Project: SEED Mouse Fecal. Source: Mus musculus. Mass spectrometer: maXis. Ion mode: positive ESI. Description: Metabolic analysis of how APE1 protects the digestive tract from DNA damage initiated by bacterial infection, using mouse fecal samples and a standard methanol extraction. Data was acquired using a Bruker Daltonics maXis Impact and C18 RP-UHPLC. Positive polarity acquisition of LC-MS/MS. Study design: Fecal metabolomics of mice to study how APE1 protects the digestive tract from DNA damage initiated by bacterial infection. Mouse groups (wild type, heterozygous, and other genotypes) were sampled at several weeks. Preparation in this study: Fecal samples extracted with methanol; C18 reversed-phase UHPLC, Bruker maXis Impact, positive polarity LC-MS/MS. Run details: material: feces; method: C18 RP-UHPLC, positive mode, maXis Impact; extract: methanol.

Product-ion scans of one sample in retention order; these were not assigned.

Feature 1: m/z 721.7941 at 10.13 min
# Dominant (over 50%)
721.7917
# Trace (up to 4%)
115.0723; 117.0876; 123.0371; 133.0825; 175.1267; 197.0713; 438.2738; 447.2740; 461.2718; 621.3990; 679.4368; 719.1905; 719.4422

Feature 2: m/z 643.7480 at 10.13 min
# Dominant (over 50%)
643.7448
# Minor (4 to 15%)
123.0371
# Trace (up to 4%)
181.0775; 183.0557; 193.0773; 195.0923; 197.0714; 209.0700; 255.1103; 267.1099; 329.1449; 341.1461; 375.2203; 389.2380

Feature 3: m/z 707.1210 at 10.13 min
# Dominant (over 50%)
707.1161
# Trace (up to 4%)
117.0870; 123.0373; 175.1282; 181.0768; 197.0729; 233.1655; 329.1437; 403.1814; 563.3568; 703.4439; 703.6993; 703.9513; 705.3400

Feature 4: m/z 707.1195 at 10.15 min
# Dominant (over 50%)
707.1171
# Trace (up to 4%)
117.0876; 123.0382; 137.0538; 175.1263; 181.0783; 195.0916; 197.0713; 233.1669; 255.1106; 329.1442; 447.2754; 703.4487; 703.9470

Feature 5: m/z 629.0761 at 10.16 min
# Dominant (over 50%)
629.0710
# Minor (4 to 15%)
123.0377; 329.1447; 447.2766; 627.5109
# Trace (up to 4%)
117.0865; 137.0535; 181.0775; 193.0778; 195.0916; 197.0721; 255.1122; 505.3167; 621.3953

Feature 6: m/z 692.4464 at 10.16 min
# Dominant (over 50%)
692.4423
# Minor (4 to 15%)
329.1458
# Trace (up to 4%)
87.0433; 117.0874; 123.0383; 137.0521; 157.1166; 175.1265; 181.0782; 197.0713; 209.0732; 233.1661; 255.1107; 447.2743

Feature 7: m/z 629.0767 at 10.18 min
# Dominant (over 50%)
629.0744
# Minor (4 to 15%)
123.0385; 627.5139
# Trace (up to 4%)
117.0886; 181.0791; 195.0931; 197.0739; 237.1029; 255.1133; 329.1485; 389.2392; 447.2800; 505.3179; 563.3668

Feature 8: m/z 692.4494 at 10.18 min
# Dominant (over 50%)
692.4465
# Trace (up to 4%)
117.0882; 123.0379; 137.0528; 175.1279; 181.0792; 195.0925; 197.0722; 255.1143; 329.1483; 387.1881; 389.2419; 447.2788; 563.3577

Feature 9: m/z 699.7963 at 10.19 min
# Dominant (over 50%)
117.0877; 123.0389; 181.0800; 255.1144; 380.2342; 389.2417; 409.2561; 438.2754; 439.2649; 447.2805; 468.2871; 526.3267; 697.1806; 697.4368

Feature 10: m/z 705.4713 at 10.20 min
# Dominant (over 50%)
702.9515; 703.2024; 703.4494; 703.7029
# Major (15 to 50%)
117.0885; 123.0384; 197.0711; 255.1151; 329.1482; 497.3063; 701.7794; 702.1138; 702.4441; 703.9532

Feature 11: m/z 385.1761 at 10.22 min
# Dominant (over 50%)
123.0397; 183.0592; 255.1147
# Major (15 to 50%)
121.0586; 123.0795; 181.0802; 193.0788; 195.0974; 197.0757; 223.0901; 237.1038
# Minor (4 to 15%)
124.0428; 179.0668; 235.1244

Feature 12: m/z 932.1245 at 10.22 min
# Dominant (over 50%)
932.1255
# Trace (up to 4%)
117.0895; 186.1208; 389.2434; 447.2865; 505.3243; 621.4044; 679.4469; 737.4888; 877.8971; 929.6165; 929.9467; 930.2820; 930.6144

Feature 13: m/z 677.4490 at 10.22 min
# Dominant (over 50%)
677.4431
# Minor (4 to 15%)
197.0752; 674.9268; 675.1758; 675.4300
# Trace (up to 4%)
117.0890; 123.0396; 175.1289; 181.0806; 255.1163; 329.1513; 447.2824; 675.6777; 675.9290

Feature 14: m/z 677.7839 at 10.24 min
# Dominant (over 50%)
677.7809
# Trace (up to 4%)
117.0894; 123.0401; 137.0565; 175.1305; 197.0743; 329.1524; 389.2457; 447.2869; 621.4062; 674.9296; 675.1813; 675.4288; 675.6826

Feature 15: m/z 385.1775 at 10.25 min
# Dominant (over 50%)
123.0402; 183.0601; 255.1171
# Major (15 to 50%)
121.0597; 137.0556; 139.0712; 179.0655; 181.0818; 193.0811; 197.0762; 209.0754; 237.1073; 253.1007; 383.1953

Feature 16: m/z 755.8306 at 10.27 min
# Dominant (over 50%)
755.8286
# Trace (up to 4%)
87.0436; 117.0897; 123.0400; 133.0843; 137.0548; 175.1293; 181.0816; 195.0974; 197.0755; 209.0735; 237.1083; 255.1195; 447.2820

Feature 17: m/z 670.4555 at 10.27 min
# Dominant (over 50%)
117.0895; 123.0395; 181.0805; 197.0767; 237.1063; 255.1181; 329.1520; 389.2463; 395.2449; 409.2626; 453.2867; 482.3058
# Major (15 to 50%)
351.2191; 511.3275

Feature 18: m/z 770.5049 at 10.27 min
# Dominant (over 50%)
770.5038
# Trace (up to 4%)
123.0398; 137.0560; 181.0832; 195.0982; 197.0764; 209.0753; 211.0931; 251.1216; 255.1171; 385.1779; 505.3193; 563.3600; 679.4473

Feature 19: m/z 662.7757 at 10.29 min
# Dominant (over 50%)
662.7709
# Trace (up to 4%)
117.0900; 123.0401; 137.0548; 175.1310; 181.0807; 195.0961; 197.0750; 209.0759; 255.1175; 329.1547; 447.2884; 505.3270; 563.3699

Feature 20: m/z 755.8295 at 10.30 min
# Dominant (over 50%)
755.8287
# Trace (up to 4%)
115.0737; 123.0405; 157.1207; 175.1297; 181.0818; 193.0805; 195.0976; 209.0766; 211.0913; 267.1180; 447.2815; 679.4505; 737.4896

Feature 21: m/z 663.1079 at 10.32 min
# Dominant (over 50%)
663.1058
# Trace (up to 4%)
117.0900; 123.0412; 175.1317; 181.0815; 197.0755; 209.0768; 255.1180; 329.1518; 389.2485; 402.2535; 409.2595; 433.2699; 447.2858

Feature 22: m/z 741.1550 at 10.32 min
# Dominant (over 50%)
741.1534
# Trace (up to 4%)
117.0890; 123.0398; 137.0558; 175.1310; 181.0814; 197.0754; 209.0755; 255.1175; 490.3008; 563.3661; 739.2390; 739.3593; 739.4837

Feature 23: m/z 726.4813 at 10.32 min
# Dominant (over 50%)
726.4790
# Trace (up to 4%)
123.0405; 137.0550; 181.0815; 197.0761; 209.0765; 237.1067; 255.1177; 329.1524; 381.1824; 447.2880; 505.3263; 722.9637; 723.4683

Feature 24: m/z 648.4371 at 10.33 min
# Dominant (over 50%)
648.4308
# Minor (4 to 15%)
329.1526
# Trace (up to 4%)
117.0880; 123.0398; 175.1312; 181.0829; 197.0760; 209.0766; 237.1051; 389.2498; 447.2839; 505.3311; 563.3693; 645.5236

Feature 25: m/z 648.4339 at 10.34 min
# Dominant (over 50%)
648.4309
# Trace (up to 4%)
117.0893; 123.0404; 181.0815; 197.0760; 237.1098; 255.1179; 329.1539; 389.2457; 409.2608; 447.2875; 505.3289; 621.4139; 645.5331

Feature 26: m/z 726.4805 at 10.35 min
# Dominant (over 50%)
726.4783
# Trace (up to 4%)
117.0906; 123.0402; 137.0556; 157.1210; 195.0962; 197.0762; 251.1201; 255.1157; 295.1458; 329.1501; 385.1780; 447.2836; 679.4531

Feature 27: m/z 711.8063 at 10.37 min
# Dominant (over 50%)
711.8029
# Trace (up to 4%)
99.0799; 115.0736; 117.0891; 123.0400; 137.0558; 181.0820; 197.0754; 209.0750; 237.1073; 255.1153; 329.1526; 389.2459; 475.2943

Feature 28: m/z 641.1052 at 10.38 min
# Dominant (over 50%)
123.0399; 380.2399; 389.2458; 409.2599; 438.2825; 447.2848; 467.3018
# Major (15 to 50%)
117.0892; 175.1296; 197.0757; 409.7635; 496.3213; 505.3291; 525.3407

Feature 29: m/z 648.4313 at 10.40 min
# Dominant (over 50%)
648.4305
# Trace (up to 4%)
123.0396; 181.0817; 255.1172; 329.1528; 341.1542; 389.2457; 409.2625; 438.2823; 447.2874; 467.3004; 505.3285; 563.3690; 621.4105

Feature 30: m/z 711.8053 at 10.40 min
# Dominant (over 50%)
711.8035
# Trace (up to 4%)
115.0747; 117.0889; 123.0401; 175.1312; 181.0824; 329.1520; 389.2427; 409.2638; 446.2798; 447.2838; 504.3210; 505.3224; 563.3681

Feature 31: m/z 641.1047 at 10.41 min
# Dominant (over 50%)
117.0900; 123.0399; 329.1530; 380.2400; 389.2469; 409.2593; 438.2793; 438.7844; 447.2888; 467.3021; 496.3232; 505.3275
# Major (15 to 50%)
409.7623; 621.4134

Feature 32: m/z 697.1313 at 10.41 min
# Dominant (over 50%)
697.1279
# Trace (up to 4%)
117.0899; 123.0392; 137.0549; 175.1320; 193.0815; 197.0753; 237.1075; 271.1124; 389.2477; 453.2832; 505.3250; 679.4528; 695.3366

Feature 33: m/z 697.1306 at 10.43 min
# Dominant (over 50%)
697.1287
# Trace (up to 4%)
117.0899; 123.0407; 175.1297; 181.0809; 197.0766; 209.0749; 255.1171; 380.2409; 389.2473; 438.2812; 447.2850; 453.2863; 621.4081

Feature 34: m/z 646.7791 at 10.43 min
# Dominant (over 50%)
123.0396; 181.0822; 197.0750; 255.1179; 329.1542; 389.2438; 409.2611; 447.2851; 505.3272; 563.3676
# Major (15 to 50%)
137.0553; 438.2819; 467.3028; 643.5161

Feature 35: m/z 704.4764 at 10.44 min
# Dominant (over 50%)
123.0409; 137.0564; 329.1528; 446.2789
# Major (15 to 50%)
181.0807; 197.0764; 255.1172; 388.2384; 409.2603; 417.2559; 447.2891; 467.3032; 475.2986; 648.0925

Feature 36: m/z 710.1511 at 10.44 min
# Dominant (over 50%)
123.0403; 137.0570; 181.0804; 197.0772; 209.0751; 237.1065; 255.1193; 446.2779; 447.2850; 505.3249; 706.4602; 706.7921
# Major (15 to 50%)
417.2565; 707.1302

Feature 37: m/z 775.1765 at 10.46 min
# Dominant (over 50%)
775.1763
# Trace (up to 4%)
117.0891; 123.0398; 137.0544; 181.0810; 197.0757; 209.0760; 251.1210; 255.1171; 329.1517; 387.1961; 772.5038; 772.7518; 773.3688

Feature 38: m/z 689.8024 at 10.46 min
# Dominant (over 50%)
117.0905; 123.0401; 137.0560; 197.0758; 255.1171; 329.1529; 395.2456; 409.2608; 424.2670; 438.2825; 447.2851; 482.3051; 687.5723
# Major (15 to 50%)
453.2859

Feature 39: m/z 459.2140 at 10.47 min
# Dominant (over 50%)
123.0411; 137.0557; 197.0757; 255.1168
# Major (15 to 50%)
165.0516; 179.0657; 181.0806; 183.0613; 195.0958; 209.0760; 211.0936; 237.1067; 269.1333; 457.3408

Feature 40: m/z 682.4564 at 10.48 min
# Dominant (over 50%)
682.4537
# Minor (4 to 15%)
123.0406; 680.9510
# Trace (up to 4%)
117.0898; 137.0567; 181.0813; 193.0826; 197.0749; 209.0754; 237.1059; 678.9340; 679.4453; 680.4532; 680.7072

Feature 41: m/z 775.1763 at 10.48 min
# Dominant (over 50%)
775.1765
# Trace (up to 4%)
117.0903; 123.0389; 137.0557; 175.1294; 181.0808; 195.0975; 197.0761; 209.0762; 211.0918; 267.1177; 403.1886; 772.4968; 773.3732

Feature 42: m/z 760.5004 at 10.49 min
# Dominant (over 50%)
760.5009
# Trace (up to 4%)
117.0896; 123.0404; 137.0551; 181.0808; 197.0751; 209.0740; 237.1079; 251.1214; 255.1182; 329.1534; 403.1890; 757.3883; 757.6207

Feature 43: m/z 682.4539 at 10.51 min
# Dominant (over 50%)
682.4537
# Minor (4 to 15%)
680.9482
# Trace (up to 4%)
123.0404; 181.0816; 193.0813; 197.0763; 209.0762; 237.1040; 431.2754; 438.2808; 460.2982; 679.4504; 680.4514; 680.7024

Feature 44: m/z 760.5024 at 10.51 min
# Dominant (over 50%)
760.5007
# Trace (up to 4%)
123.0404; 137.0556; 157.1202; 181.0813; 197.0766; 209.0754; 255.1167; 329.1525; 385.1811; 432.2599; 490.3052; 505.3254; 757.6124

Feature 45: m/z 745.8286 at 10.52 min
# Dominant (over 50%)
745.8257
# Trace (up to 4%)
117.0898; 123.0413; 137.0548; 193.0816; 195.0949; 197.0770; 209.0742; 255.1169; 329.1521; 385.1776; 387.1947; 505.3245; 743.6069

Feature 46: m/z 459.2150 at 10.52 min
# Dominant (over 50%)
123.0400; 197.0756; 255.1149
# Major (15 to 50%)
137.0562; 165.0499; 179.0662; 181.0806; 183.0618; 193.0832; 209.0754; 237.1056; 253.0995; 329.1520; 457.3347

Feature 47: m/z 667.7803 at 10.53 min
# Dominant (over 50%)
667.7771
# Trace (up to 4%)
117.0893; 123.0399; 181.0810; 195.0972; 197.0760; 329.1541; 389.2444; 409.2593; 438.2793; 447.2863; 563.3679; 621.4088; 665.3214

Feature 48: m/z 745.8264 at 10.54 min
# Dominant (over 50%)
745.8256
# Trace (up to 4%)
117.0896; 123.0408; 137.0561; 175.1312; 181.0805; 197.0752; 209.0781; 211.0901; 235.1263; 255.1176; 329.1528; 468.2950; 743.6035

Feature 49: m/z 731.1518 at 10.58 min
# Dominant (over 50%)
731.1504
# Minor (4 to 15%)
728.7276
# Trace (up to 4%)
123.0405; 175.1295; 197.0771; 329.1526; 475.3007; 679.4489; 728.2325; 728.4803; 728.9788; 729.2304; 729.4789; 729.5910

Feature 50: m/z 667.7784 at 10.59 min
# Dominant (over 50%)
667.7784
# Trace (up to 4%)
117.0896; 123.0405; 380.2431; 409.2604; 438.2840; 438.7842; 447.2863; 467.3039; 496.3251; 505.3286; 525.3444; 563.3687; 621.4140

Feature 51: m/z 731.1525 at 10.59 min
# Dominant (over 50%)
731.1509
# Trace (up to 4%)
123.0395; 181.0818; 197.0776; 237.1076; 389.2498; 447.2856; 728.2330; 728.4744; 728.7275; 728.9828; 729.2324; 729.4803; 729.5988

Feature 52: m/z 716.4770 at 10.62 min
# Dominant (over 50%)
716.4758
# Trace (up to 4%)
123.0398; 137.0558; 181.0813; 197.0767; 209.0761; 237.1083; 255.1168; 329.1524; 341.1516; 424.2668; 667.7775; 668.1104; 714.9609

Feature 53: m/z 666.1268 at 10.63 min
# Dominant (over 50%)
123.0406; 255.1164; 329.1518; 409.2613; 438.2804; 447.2849; 496.3227; 505.3300
# Major (15 to 50%)
117.0895; 181.0810; 197.0751; 389.2437; 563.3702; 621.4104

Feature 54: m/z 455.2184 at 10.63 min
# Dominant (over 50%)
123.0414; 209.0773
# Major (15 to 50%)
137.0558; 181.0799; 193.0820; 195.0956; 197.0758; 207.0954; 223.0930; 237.1067; 251.1210; 255.1185; 267.1162; 455.2177

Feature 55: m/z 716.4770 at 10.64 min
# Dominant (over 50%)
716.4757
# Trace (up to 4%)
123.0399; 181.0819; 197.0764; 255.1181; 329.1549; 380.2415; 389.2475; 395.2435; 409.2596; 447.2870; 467.3045; 667.7740; 713.5899

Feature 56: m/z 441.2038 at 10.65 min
# Dominant (over 50%)
123.0399; 255.1173
# Major (15 to 50%)
121.0618; 179.0656; 181.0813; 193.0823; 195.0975; 197.0763; 209.0758; 223.0911; 235.1278; 237.1078; 251.1219; 311.1417

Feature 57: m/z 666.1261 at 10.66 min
# Dominant (over 50%)
123.0406; 137.0562; 181.0809; 193.0805; 195.0979; 197.0770; 329.1519; 389.2474; 409.2619; 438.2852; 447.2863; 467.3036; 505.3281; 621.4135

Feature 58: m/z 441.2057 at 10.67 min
# Dominant (over 50%)
123.0411; 137.0561; 237.1078
# Major (15 to 50%)
177.0868; 179.0668; 181.0814; 183.0621; 195.0977; 197.0767; 209.0770; 251.1221; 255.1176; 267.1177; 439.2258

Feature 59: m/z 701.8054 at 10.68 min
# Dominant (over 50%)
701.8019
# Minor (4 to 15%)
123.0407; 329.1539
# Trace (up to 4%)
137.0566; 181.0804; 193.0815; 195.0966; 197.0757; 209.0763; 237.1074; 255.1169; 385.1799; 698.6300; 699.5789

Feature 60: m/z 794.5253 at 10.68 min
# Dominant (over 50%)
794.5252
# Trace (up to 4%)
117.0892; 123.0397; 137.0557; 157.1199; 181.0825; 195.0960; 197.0775; 209.0752; 237.1064; 255.1185; 267.1185; 329.1519; 447.2877
